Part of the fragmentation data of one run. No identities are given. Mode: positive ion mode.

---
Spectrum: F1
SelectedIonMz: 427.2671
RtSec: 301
moz: [427.2662, 209.0759, 367.1811, 425.2496, 179.0668, 163.0743, 123.0441, 223.0922, 341.1588, 265.1016, 181.0809, 255.0536, 253.1003, 297.1249]
h: [10000, 1011, 613, 477, 452, 415, 399, 391, 378, 374, 370, 345, 325, 325]

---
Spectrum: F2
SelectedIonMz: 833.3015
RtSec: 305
moz: [833.2986, 175.0370, 831.2881, 205.0440, 453.1559, 636.2129, 637.2122, 439.1369, 454.1634, 191.0704, 455.2218, 123.0444, 176.0414, 386.1389, 441.1557, 417.1572, 603.1813, 427.2326]
h: [10000, 1807, 1169, 613, 455, 355, 288, 285, 255, 247, 241, 236, 235, 219, 210, 203, 202, 195]

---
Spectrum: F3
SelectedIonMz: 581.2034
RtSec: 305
moz: [323.0901, 153.0540, 151.0391, 355.1177, 191.0699, 295.0960, 325.1959, 323.1830, 356.1199, 323.1482, 324.0957, 245.0802, 167.0715, 137.0598, 177.0939, 193.0849, 341.1542, 209.0798]
h: [10000, 5757, 4578, 4375, 3589, 2561, 2157, 1910, 1870, 1865, 1825, 1548, 1512, 1316, 1316, 1169, 1069, 1023]

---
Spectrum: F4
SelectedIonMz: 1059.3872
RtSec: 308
moz: [1059.3872, 1057.3705, 429.1540, 209.0828, 649.2261, 863.2954, 206.8990, 315.1273, 161.0616, 399.1438]
h: [10000, 1548, 584, 478, 460, 331, 320, 316, 294, 294]

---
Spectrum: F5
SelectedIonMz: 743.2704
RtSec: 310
moz: [375.2122, 323.0914, 353.2297, 355.1189, 413.1761, 153.0546, 376.2136, 415.1921, 137.0582, 191.0690, 223.0936, 327.1251, 411.2028, 209.0819, 387.2086, 367.1183, 283.1152, 167.0712]
h: [10000, 4133, 3750, 3076, 2722, 2217, 2098, 1913, 1555, 1520, 1235, 1076, 1049, 1028, 975, 964, 958, 881]

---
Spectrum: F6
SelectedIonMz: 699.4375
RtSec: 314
moz: [369.1961, 387.2059, 353.2310, 370.1992, 699.4368, 354.2338, 209.0790, 388.2093, 367.2084]
h: [10000, 4387, 3816, 1982, 980, 793, 630, 582, 494]

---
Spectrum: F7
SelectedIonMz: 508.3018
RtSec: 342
moz: [184.0735, 104.1066, 508.3050, 209.0780, 125.0021, 123.0435, 279.1166, 267.1223, 253.1055, 123.1160, 133.1030, 223.0944, 219.0952, 139.0068, 185.0751, 193.0805, 123.0827]
h: [10000, 2800, 2404, 1011, 641, 548, 471, 459, 455, 451, 447, 443, 439, 412, 408, 408, 405]

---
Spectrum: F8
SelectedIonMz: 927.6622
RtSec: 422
moz: [335.1894, 595.4039, 317.1786, 353.2005, 631.4238, 613.4147, 336.1927, 596.4088, 354.2032, 614.4195, 318.1837, 632.4272, 341.2053, 371.2094, 597.4064]
h: [10000, 5400, 5190, 4822, 2396, 2260, 2155, 2129, 1224, 984, 941, 847, 670, 447, 413]

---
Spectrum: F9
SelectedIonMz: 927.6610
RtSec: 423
moz: [335.1888, 353.2019, 595.4075, 317.1797, 596.4056, 613.4093, 336.1922, 631.4244, 632.4252, 354.2025, 341.2075, 614.4163, 123.0425, 371.2104, 211.0933, 223.0945, 209.0779, 271.1155]
h: [10000, 5483, 4985, 4683, 2236, 2236, 1904, 1663, 1042, 873, 762, 717, 706, 634, 585, 578, 554, 519]

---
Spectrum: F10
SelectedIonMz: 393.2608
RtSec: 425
moz: [393.2614, 335.1873, 149.0218, 123.0406, 139.0046, 209.0805, 391.2375, 221.1153, 337.1570, 351.1616, 223.0968, 237.1096]
h: [10000, 1186, 593, 558, 528, 506, 403, 389, 385, 385, 381, 355]

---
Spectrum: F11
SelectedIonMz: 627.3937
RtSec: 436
moz: [624.0333, 369.1963, 351.1849, 333.1744, 627.3907, 625.0347, 317.2065, 335.1794, 237.1114, 542.0130, 209.0790, 352.1905, 335.2237, 477.9985, 123.0410, 193.0841, 137.0587, 195.0998]
h: [10000, 4656, 4380, 3213, 2096, 1948, 1615, 1102, 1021, 1003, 891, 876, 817, 715, 683, 683, 606, 606]

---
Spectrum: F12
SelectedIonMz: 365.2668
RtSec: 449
moz: [365.2657, 237.1099, 363.2495, 193.0828, 123.0412, 209.0811, 135.1167, 305.2058, 261.1888, 249.1090, 363.1837, 163.0745, 223.0971, 181.0814, 97.0675, 307.1876, 307.1529, 179.0642]
h: [10000, 2683, 2045, 1295, 938, 882, 844, 826, 763, 694, 663, 613, 588, 575, 569, 550, 538, 525]

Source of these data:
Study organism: Homo sapiens
Acquired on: maXis
Preparation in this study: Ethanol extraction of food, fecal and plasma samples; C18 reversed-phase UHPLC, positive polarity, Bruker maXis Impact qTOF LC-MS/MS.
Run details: method: C18 RP-UHPLC, positive polarity, Bruker maXis Impact; extract: ethanol; material: pear.A
Study: CIAO C18-LC-MS/MS Positive Polarity
Accession: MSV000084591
